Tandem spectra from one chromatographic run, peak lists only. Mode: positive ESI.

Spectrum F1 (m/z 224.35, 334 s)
57.00 <6>
58.12 <13>
60.14 <9>
73.01 <9>
79.13 <19>
91.14 <12>
93.16 <61>
95.14 <6>
114.08 <68>
119.17 <5>
121.18 <26>
132.11 <37>
142.10 <22>
155.14 <14>
160.13 <38>
165.22 <38>
183.17 <13>
224.35 <100>

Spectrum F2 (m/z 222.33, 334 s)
58.12 <50>
59.13 <6>
91.14 <31>
112.08 <34>
113.08 <5>
118.16 <9>
119.17 <52>
130.11 <5>
135.18 <36>
140.10 <17>
141.10 <7>
146.85 <4>
158.13 <8>
163.20 <28>
173.54 <6>
178.30 <37>
222.33 <100>
222.41 <9>

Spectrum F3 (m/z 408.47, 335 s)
92.14 <14>
101.12 <10>
108.15 <26>
110.17 <3>
153.21 <3>
156.17 <62>
157.17 <3>
173.55 <4>
235.29 <50>
236.29 <4>
252.31 <10>
253.31 <34>
254.32 <4>
256.27 <10>
408.47 <100>

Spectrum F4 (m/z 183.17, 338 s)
57.00 <18>
59.99 <11>
73.01 <20>
91.04 <8>
95.18 <8>
96.14 <5>
114.08 <100>
119.09 <60>
123.20 <14>
132.10 <53>
142.10 <7>
142.12 <31>
155.14 <21>
160.13 <20>
173.54 <9>
183.17 <6>
183.28 <9>
183.37 <12>

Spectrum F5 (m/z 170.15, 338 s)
52.69 <8>
55.11 <12>
55.99 <34>
57.89 <7>
81.86 <7>
92.14 <11>
97.06 <21>
102.65 <7>
107.19 <7>
115.09 <100>
128.44 <7>
129.08 <56>
129.10 <7>
147.11 <18>
170.23 <12>
170.26 <27>
170.29 <14>
170.32 <9>

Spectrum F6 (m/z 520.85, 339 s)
72.97 <4>
83.01 <4>
87.13 <12>
89.15 <100>
90.15 <8>
131.20 <6>
133.22 <100>
134.22 <7>
172.35 <4>
173.54 <37>
177.29 <23>
221.36 <4>
459.73 <5>
503.81 <76>
504.81 <22>
520.85 <23>

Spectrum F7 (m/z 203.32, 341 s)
55.11 <18>
71.13 <17>
76.10 <19>
83.17 <24>
121.16 <98>
203.32 <100>

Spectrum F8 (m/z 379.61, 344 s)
71.16 <5>
105.14 <4>
173.54 <7>
173.55 <7>
232.31 <85>
233.31 <13>
250.33 <100>
251.34 <17>

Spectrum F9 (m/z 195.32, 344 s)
69.11 <4>
73.01 <7>
89.15 <23>
91.04 <7>
95.14 <3>
105.14 <12>
106.14 <23>
110.07 <5>
110.18 <10>
114.08 <23>
132.11 <3>
133.22 <6>
136.18 <4>
138.20 <72>
173.54 <3>
195.28 <100>
195.31 <9>

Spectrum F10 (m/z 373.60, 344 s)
79.32 <4>
100.23 <5>
111.99 <5>
114.20 <60>
131.87 <5>
142.63 <5>
157.79 <5>
173.54 <30>
180.40 <6>
206.68 <5>
227.40 <6>
228.39 <100>
229.39 <7>
266.39 <5>
278.72 <5>
334.17 <5>
355.58 <11>
373.60 <18>

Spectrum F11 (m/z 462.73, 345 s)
77.08 <7>
95.11 <30>
118.15 <10>
121.15 <10>
145.21 <31>
147.19 <100>
163.17 <6>
165.22 <8>
173.54 <28>
173.55 <21>
189.28 <19>
191.26 <42>
235.33 <8>
235.88 <6>
302.98 <6>
313.18 <6>
343.20 <7>
409.63 <41>

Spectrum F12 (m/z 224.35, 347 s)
58.12 <12>
60.14 <7>
73.01 <6>
79.13 <17>
91.14 <12>
93.16 <62>
95.14 <6>
114.08 <65>
119.17 <6>
121.18 <26>
132.11 <33>
142.10 <19>
155.14 <13>
156.13 <6>
160.13 <33>
165.22 <40>
183.17 <14>
224.35 <100>

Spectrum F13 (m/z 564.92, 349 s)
87.13 <13>
89.15 <100>
97.72 <5>
112.21 <6>
113.34 <5>
133.22 <89>
134.22 <11>
134.75 <6>
161.48 <5>
173.54 <49>
175.27 <6>
177.29 <21>
183.55 <7>
221.36 <6>
322.90 <6>
547.88 <60>
548.88 <26>
564.92 <30>

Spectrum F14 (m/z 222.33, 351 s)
58.12 <48>
59.13 <10>
91.14 <25>
112.08 <17>
113.08 <5>
118.16 <9>
119.17 <40>
130.11 <13>
135.18 <28>
140.10 <4>
149.21 <5>
153.15 <5>
158.13 <12>
163.20 <18>
163.24 <5>
173.55 <5>
178.30 <39>
222.33 <100>

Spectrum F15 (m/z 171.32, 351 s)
55.11 <27>
70.13 <7>
72.00 <4>
72.12 <84>
73.10 <4>
83.17 <19>
89.16 <56>
90.44 <3>
108.06 <3>
126.09 <4>
130.29 <8>
131.10 <8>
149.12 <4>
171.32 <100>

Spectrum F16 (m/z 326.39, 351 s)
59.11 <11>
92.14 <14>
99.08 <18>
100.11 <13>
101.12 <24>
108.15 <28>
130.59 <7>
141.05 <6>
153.20 <50>
156.17 <90>
169.49 <6>
171.23 <88>
173.54 <10>
173.55 <23>
193.56 <6>
256.27 <100>
285.58 <9>
326.39 <43>

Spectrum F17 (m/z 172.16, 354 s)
67.12 <9>
72.00 <24>
72.12 <12>
73.01 <15>
73.12 <6>
75.10 <10>
89.16 <9>
90.03 <34>
93.13 <8>
108.06 <64>
109.21 <6>
126.09 <27>
131.10 <100>
131.18 <12>
149.12 <68>
172.16 <9>
172.28 <7>
172.32 <15>

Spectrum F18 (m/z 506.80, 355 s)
77.08 <11>
95.11 <38>
118.15 <12>
121.15 <17>
144.65 <5>
145.21 <25>
147.19 <100>
165.22 <13>
173.54 <35>
189.28 <16>
191.26 <39>
227.20 <5>
235.33 <8>
272.80 <5>
359.80 <6>
453.70 <37>
454.70 <12>
506.80 <5>

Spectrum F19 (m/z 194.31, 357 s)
58.12 <24>
65.10 <8>
71.01 <4>
71.03 <5>
89.06 <4>
105.14 <6>
107.16 <18>
111.15 <21>
112.08 <13>
112.10 <9>
125.18 <11>
130.11 <6>
135.18 <100>
149.21 <12>
153.21 <18>
173.54 <9>
194.31 <98>

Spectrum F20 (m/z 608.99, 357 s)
87.13 <11>
89.15 <100>
101.53 <7>
133.22 <86>
134.22 <7>
140.03 <6>
147.96 <6>
173.54 <33>
173.55 <27>
177.29 <29>
244.24 <6>
256.09 <7>
416.50 <7>
468.45 <7>
517.77 <6>
591.95 <53>
592.95 <25>
608.99 <29>

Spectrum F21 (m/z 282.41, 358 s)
101.16 <7>
114.17 <7>
129.18 <13>
137.20 <100>
146.23 <7>
173.54 <11>
282.50 <11>
282.56 <5>

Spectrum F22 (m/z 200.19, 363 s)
55.99 <60>
73.01 <9>
74.17 <5>
91.04 <7>
97.06 <5>
108.06 <5>
115.09 <100>
118.08 <6>
126.09 <7>
129.08 <8>
136.08 <20>
138.12 <27>
154.11 <20>
159.12 <24>
173.54 <10>
177.15 <14>

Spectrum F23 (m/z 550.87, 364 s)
77.08 <11>
95.11 <32>
118.15 <10>
121.15 <11>
145.21 <29>
147.19 <100>
165.22 <8>
173.54 <11>
173.55 <20>
189.28 <16>
191.26 <32>
235.33 <15>
279.40 <5>
497.77 <30>
498.78 <18>
550.87 <11>

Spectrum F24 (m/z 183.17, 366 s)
57.00 <14>
59.99 <21>
73.01 <26>
91.04 <11>
95.18 <12>
101.21 <11>
114.08 <100>
119.09 <87>
123.20 <11>
132.11 <65>
142.10 <11>
142.12 <53>
155.14 <28>
160.13 <16>
167.41 <7>
173.54 <11>
173.55 <10>
183.37 <15>

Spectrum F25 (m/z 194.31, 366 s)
58.12 <25>
65.10 <10>
71.03 <6>
89.06 <5>
93.13 <5>
107.16 <13>
111.15 <15>
112.08 <17>
112.10 <11>
125.18 <11>
130.11 <4>
130.15 <8>
135.18 <97>
138.20 <6>
149.21 <11>
153.21 <24>
173.54 <5>
194.31 <100>

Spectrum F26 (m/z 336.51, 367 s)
63.48 <4>
71.16 <5>
89.15 <9>
123.20 <7>
137.20 <100>
151.25 <12>
164.27 <5>
165.25 <23>
173.54 <22>
182.30 <21>
278.82 <4>
318.49 <4>
319.60 <5>
331.03 <4>

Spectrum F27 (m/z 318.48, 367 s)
63.58 <5>
66.76 <5>
67.52 <4>
88.39 <5>
102.02 <5>
109.50 <5>
121.49 <4>
123.20 <5>
137.20 <100>
156.17 <11>
165.25 <24>
173.54 <9>
180.80 <5>
182.30 <22>
200.07 <5>
304.97 <4>
316.60 <5>

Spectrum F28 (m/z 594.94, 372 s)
77.08 <12>
95.11 <31>
117.21 <5>
118.15 <7>
121.15 <10>
145.21 <27>
147.19 <100>
165.22 <9>
173.54 <21>
189.28 <12>
191.26 <31>
235.33 <14>
236.34 <5>
541.84 <25>
542.84 <12>
594.94 <8>

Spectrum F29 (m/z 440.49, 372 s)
72.40 <6>
90.63 <5>
97.69 <7>
108.15 <9>
128.54 <5>
156.17 <18>
158.73 <5>
158.91 <5>
173.54 <16>
188.10 <5>
207.23 <12>
225.26 <29>
253.28 <11>
267.31 <54>
279.43 <6>
285.34 <100>
293.21 <6>
440.49 <64>

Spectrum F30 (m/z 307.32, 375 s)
92.05 <10>
137.20 <15>
138.20 <10>
173.54 <17>
179.16 <14>
180.17 <100>
192.18 <23>
196.18 <14>
197.18 <47>
203.20 <36>
206.17 <12>
210.21 <37>
220.22 <16>
224.20 <20>
225.21 <17>
238.23 <50>
256.26 <76>
279.30 <24>

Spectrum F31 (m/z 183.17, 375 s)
57.00 <13>
59.99 <18>
73.01 <23>
91.04 <9>
95.18 <7>
101.21 <6>
104.58 <6>
114.08 <100>
119.09 <93>
123.20 <17>
132.11 <64>
142.10 <10>
142.12 <55>
155.14 <31>
160.13 <15>
165.25 <7>
173.54 <15>
183.37 <27>

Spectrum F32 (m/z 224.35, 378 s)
58.12 <13>
60.14 <7>
73.01 <6>
79.13 <19>
91.14 <11>
93.16 <56>
95.14 <5>
114.08 <54>
119.17 <4>
121.18 <25>
132.10 <29>
142.10 <19>
155.14 <14>
160.13 <29>
165.22 <36>
183.17 <12>
201.17 <4>
224.35 <100>

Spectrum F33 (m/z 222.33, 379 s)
58.12 <51>
59.13 <7>
91.14 <29>
96.07 <5>
107.16 <5>
112.08 <29>
118.16 <13>
119.17 <49>
130.11 <6>
135.18 <42>
140.06 <6>
140.10 <15>
158.13 <11>
163.20 <26>
173.54 <7>
178.30 <42>
222.33 <100>
222.41 <6>

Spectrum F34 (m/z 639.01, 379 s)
77.08 <12>
95.11 <25>
118.15 <9>
121.15 <9>
145.21 <22>
147.19 <100>
165.22 <9>
173.54 <26>
173.55 <7>
189.28 <13>
191.26 <40>
235.33 <15>
279.40 <4>
585.91 <29>
586.91 <9>
639.01 <12>

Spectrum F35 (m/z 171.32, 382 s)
55.11 <23>
57.13 <4>
72.12 <83>
83.17 <18>
89.16 <53>
108.06 <4>
130.22 <6>
130.29 <4>
131.10 <7>
149.12 <6>
171.32 <100>

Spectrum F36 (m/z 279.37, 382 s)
59.00 <9>
59.71 <9>
62.41 <9>
81.64 <8>
92.36 <9>
141.64 <9>
146.02 <10>
173.54 <15>
173.55 <28>
200.35 <8>
207.03 <9>
219.27 <47>
220.28 <100>

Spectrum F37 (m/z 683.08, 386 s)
95.11 <26>
118.15 <11>
121.15 <7>
145.21 <21>
147.19 <100>
165.22 <9>
173.54 <30>
189.28 <13>
191.26 <30>
235.33 <11>
323.47 <4>
587.89 <5>
629.98 <23>
630.98 <6>
683.08 <13>

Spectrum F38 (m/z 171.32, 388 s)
55.11 <28>
57.13 <7>
70.13 <5>
72.12 <84>
83.17 <23>
89.16 <67>
126.09 <4>
130.29 <4>
131.10 <4>
149.12 <11>
171.32 <100>

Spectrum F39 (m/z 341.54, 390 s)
111.15 <6>
128.20 <20>
137.20 <100>
138.20 <7>
143.21 <4>
160.26 <39>
161.49 <4>
173.54 <14>
173.55 <11>
295.18 <4>
296.44 <10>
341.60 <7>

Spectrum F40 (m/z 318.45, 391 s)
60.43 <4>
60.65 <5>
63.73 <4>
67.15 <5>
85.65 <5>
90.60 <4>
104.07 <5>
120.82 <4>
137.20 <27>
165.25 <8>
173.54 <54>
179.88 <4>
182.30 <6>
193.78 <4>
318.45 <100>

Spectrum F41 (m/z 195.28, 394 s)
72.01 <4>
73.01 <3>
89.15 <29>
110.07 <7>
110.18 <8>
113.08 <3>
114.08 <9>
132.11 <6>
133.22 <7>
135.18 <3>
136.18 <7>
138.20 <62>
155.14 <4>
173.54 <3>
173.55 <6>
195.28 <100>
195.31 <10>

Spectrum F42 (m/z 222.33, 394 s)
58.12 <50>
60.14 <4>
91.14 <29>
107.16 <6>
112.08 <29>
113.08 <4>
118.16 <10>
119.17 <47>
130.11 <4>
135.18 <32>
140.10 <15>
158.13 <8>
163.20 <24>
173.54 <9>
178.30 <36>
222.33 <100>
222.37 <6>
222.41 <4>

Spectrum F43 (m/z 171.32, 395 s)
55.11 <30>
57.13 <7>
72.12 <83>
83.17 <25>
89.16 <60>
108.06 <4>
130.29 <6>
131.10 <7>
146.85 <4>
149.13 <4>
171.32 <100>

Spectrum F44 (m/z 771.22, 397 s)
95.11 <28>
95.11 <5>
118.15 <10>
121.15 <9>
145.21 <12>
147.19 <100>
173.54 <68>
189.28 <13>
191.26 <33>
235.33 <12>
254.97 <7>
326.13 <6>
330.47 <6>
390.91 <5>
448.66 <6>
718.12 <10>
719.12 <15>
771.22 <16>

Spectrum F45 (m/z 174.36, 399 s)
51.39 <2>
56.80 <1>
57.04 <2>
57.13 <15>
58.12 <2>
62.12 <10>
64.12 <1>
70.79 <1>
71.16 <10>
74.50 <2>
83.55 <1>
100.97 <1>
101.91 <1>
124.51 <1>
131.96 <1>
156.33 <7>
165.32 <1>
174.36 <100>

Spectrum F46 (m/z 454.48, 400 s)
92.14 <8>
108.15 <25>
156.17 <100>
157.17 <5>
173.54 <13>
173.55 <14>
256.27 <35>
282.28 <14>
290.35 <8>
372.40 <32>
413.68 <16>
454.48 <48>

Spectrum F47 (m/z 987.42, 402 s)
127.16 <6>
145.19 <11>
147.62 <6>
157.84 <5>
167.00 <6>
173.54 <100>
177.44 <6>
223.70 <6>
230.53 <6>
283.04 <7>
296.55 <6>
321.52 <9>
325.44 <11>
455.80 <11>
482.15 <8>
560.45 <7>
618.02 <78>
838.96 <7>

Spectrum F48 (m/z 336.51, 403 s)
89.15 <7>
100.17 <5>
111.15 <9>
128.20 <29>
137.20 <100>
151.25 <7>
173.54 <17>
200.33 <4>

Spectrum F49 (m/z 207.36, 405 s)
55.11 <25>
57.13 <52>
83.17 <7>
85.04 <5>
89.15 <100>
101.20 <8>
133.22 <14>
151.25 <10>

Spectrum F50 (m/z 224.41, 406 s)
55.11 <11>
57.13 <18>
58.12 <14>
60.14 <9>
79.13 <18>
89.15 <65>
91.14 <10>
93.16 <59>
114.08 <67>
121.18 <26>
132.11 <11>
133.22 <20>
142.10 <34>
151.25 <23>
160.13 <16>
165.22 <38>
207.36 <28>
224.35 <100>

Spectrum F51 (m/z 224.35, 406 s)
57.13 <13>
58.12 <12>
60.14 <7>
79.13 <16>
89.15 <47>
91.14 <11>
93.16 <62>
98.07 <8>
114.08 <78>
121.18 <25>
132.11 <12>
133.22 <12>
142.10 <45>
151.25 <17>
160.13 <19>
165.22 <39>
207.36 <20>
224.35 <100>

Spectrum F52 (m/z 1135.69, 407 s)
109.56 <6>
114.41 <5>
115.98 <6>
173.54 <100>
197.50 <7>
233.48 <8>
440.85 <9>
453.44 <8>
513.34 <8>
529.34 <8>
556.37 <9>
602.01 <47>
603.01 <76>
621.04 <9>
720.68 <8>
720.75 <9>
797.25 <9>
901.99 <9>

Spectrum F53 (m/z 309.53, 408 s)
59.11 <100>
117.21 <19>
173.54 <15>

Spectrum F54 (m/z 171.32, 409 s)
55.11 <26>
72.12 <85>
83.17 <19>
89.16 <59>
171.32 <100>

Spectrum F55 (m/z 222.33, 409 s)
58.12 <49>
59.13 <7>
91.14 <33>
107.16 <6>
112.08 <28>
113.08 <4>
118.16 <9>
119.17 <48>
130.11 <4>
135.18 <32>
140.10 <16>
141.10 <5>
158.13 <8>
163.20 <21>
173.54 <7>
178.30 <33>
222.33 <100>
222.37 <7>

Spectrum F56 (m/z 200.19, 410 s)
55.99 <58>
73.01 <10>
91.04 <6>
97.06 <6>
114.08 <6>
115.09 <100>
118.08 <7>
126.09 <7>
129.08 <7>
136.08 <20>
138.12 <39>
154.11 <19>
159.12 <33>
173.54 <7>
177.15 <20>
200.19 <8>
200.34 <5>
200.38 <5>

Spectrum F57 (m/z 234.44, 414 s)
56.11 <8>
57.13 <6>
58.12 <5>
71.16 <3>
74.13 <8>
88.16 <11>
108.07 <5>
118.20 <4>
122.20 <7>
152.10 <2>
170.13 <2>
173.54 <4>
186.37 <55>
216.41 <2>
234.44 <100>

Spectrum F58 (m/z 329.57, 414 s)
99.08 <9>
114.20 <100>
132.23 <6>
173.54 <7>
197.36 <5>
209.09 <6>
209.37 <4>
209.70 <4>
227.40 <6>
228.39 <18>
245.43 <12>
265.14 <6>
311.54 <5>
329.52 <8>
329.57 <25>

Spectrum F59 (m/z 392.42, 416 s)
101.12 <18>
149.17 <14>
150.18 <8>
157.21 <6>
182.24 <7>
185.23 <7>
199.26 <18>
200.27 <8>
213.25 <7>
214.26 <9>
228.29 <100>
229.30 <23>
244.30 <78>
245.31 <9>
292.32 <57>
293.32 <7>
328.40 <8>
392.43 <85>

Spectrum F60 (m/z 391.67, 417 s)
71.16 <13>
101.12 <18>
149.17 <94>
150.18 <6>
157.21 <8>
167.20 <12>
172.25 <5>
182.24 <6>
199.26 <16>
200.27 <8>
213.25 <5>
214.26 <6>
216.28 <5>
228.29 <100>
229.30 <18>
244.30 <68>
292.32 <56>
328.40 <6>

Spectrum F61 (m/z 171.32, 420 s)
55.11 <25>
72.12 <86>
83.17 <23>
89.16 <60>
171.32 <100>

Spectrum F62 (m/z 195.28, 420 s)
68.67 <3>
69.11 <5>
72.01 <5>
73.01 <6>
89.15 <34>
91.04 <4>
110.07 <7>
110.18 <7>
113.08 <8>
114.08 <18>
133.22 <10>
136.18 <6>
138.20 <61>
146.85 <3>
173.54 <5>
195.28 <100>
195.31 <15>
195.33 <3>

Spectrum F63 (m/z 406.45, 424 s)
65.57 <4>
106.29 <4>
108.49 <5>
115.63 <4>
125.18 <4>
151.19 <100>
151.61 <4>
156.17 <23>
173.54 <10>
173.55 <10>
242.32 <11>
282.47 <4>
306.35 <29>
307.35 <5>
406.46 <57>

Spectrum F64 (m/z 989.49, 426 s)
173.55 <62>
174.41 <4>
188.90 <4>
196.23 <4>
206.63 <4>
208.51 <4>
244.56 <4>
384.16 <6>
421.76 <5>
422.77 <8>
439.79 <7>
524.40 <5>
602.01 <86>
603.01 <100>
620.03 <6>
796.24 <6>
797.25 <11>
948.13 <6>

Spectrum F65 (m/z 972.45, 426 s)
107.29 <4>
114.29 <4>
121.11 <5>
127.48 <5>
132.97 <4>
134.00 <5>
141.22 <5>
146.85 <6>
173.53 <6>
173.54 <40>
173.56 <8>
256.17 <6>
326.14 <7>
576.29 <8>
602.01 <64>
603.01 <100>
741.71 <7>
927.22 <7>

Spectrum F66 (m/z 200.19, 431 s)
55.99 <56>
73.01 <9>
91.04 <6>
97.06 <5>
108.06 <6>
115.09 <100>
118.08 <5>
126.09 <5>
129.08 <6>
136.08 <21>
138.12 <38>
154.11 <19>
159.12 <25>
173.54 <13>
177.15 <15>
200.19 <6>
200.34 <5>

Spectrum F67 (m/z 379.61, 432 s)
65.88 <6>
67.21 <6>
71.16 <9>
73.18 <6>
126.20 <6>
151.37 <6>
173.54 <12>
173.55 <11>
232.31 <87>
233.31 <13>
250.33 <100>
251.34 <15>
343.09 <6>

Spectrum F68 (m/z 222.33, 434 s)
58.12 <52>
59.13 <6>
91.14 <32>
112.08 <19>
118.16 <9>
119.17 <52>
130.11 <7>
135.18 <29>
140.10 <7>
141.10 <5>
153.15 <6>
158.13 <12>
163.20 <23>
173.54 <10>
178.30 <44>
222.33 <100>
222.37 <9>
222.41 <5>

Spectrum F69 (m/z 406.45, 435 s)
65.42 <5>
83.57 <5>
92.14 <24>
102.30 <5>
108.15 <35>
110.17 <7>
131.84 <5>
138.35 <5>
151.19 <11>
156.17 <100>
173.54 <46>
173.55 <44>
251.30 <11>
283.54 <7>
287.00 <6>
307.11 <5>
356.54 <5>
406.46 <39>

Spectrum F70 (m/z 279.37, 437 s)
63.96 <16>
64.17 <15>
65.64 <16>
68.97 <16>
103.82 <16>
110.64 <16>
113.36 <18>
114.73 <20>
173.54 <93>
173.55 <38>
201.25 <19>
202.25 <29>
219.27 <68>
220.28 <100>
257.84 <19>

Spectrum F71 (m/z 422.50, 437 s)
92.14 <14>
108.15 <23>
156.17 <60>
167.24 <26>
235.29 <76>
236.29 <7>
266.34 <5>
267.34 <48>
268.35 <5>
422.50 <100>

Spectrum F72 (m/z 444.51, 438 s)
67.87 <2>
71.16 <3>
90.88 <2>
111.15 <3>
129.18 <4>
147.21 <4>
153.67 <2>
173.54 <8>
173.55 <21>
189.24 <6>
216.30 <2>
257.29 <36>
258.29 <4>
269.48 <3>
288.34 <9>
334.36 <2>
402.14 <2>
444.51 <100>

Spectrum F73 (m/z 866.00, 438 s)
146.85 <5>
173.54 <5>
189.24 <5>
223.46 <5>
231.17 <5>
257.29 <23>
288.34 <9>
323.77 <5>
421.49 <5>
434.44 <5>
435.48 <5>
444.51 <100>
445.51 <77>
446.51 <57>
610.42 <5>
612.30 <5>
629.33 <6>
702.22 <5>

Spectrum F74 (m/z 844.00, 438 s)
156.17 <16>
167.24 <8>
235.29 <26>
267.34 <16>
390.44 <4>
422.50 <100>
423.51 <29>

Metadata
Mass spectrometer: Orbitrap ID-X
Study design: Interlaboratory comparison of LC-MS analysis of marine dissolved organic matter and algal extracts. Samples include algal extracts (A), a mixture (M), and dilutions/mixtures thereof, with blanks and QC mixes measured in triplicate in positive mode.
This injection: run type: pooled QC; method: Orbitrap ID-X, positive mode, MS2
Project: DOM Interlab-LCMS 2021 - lab13
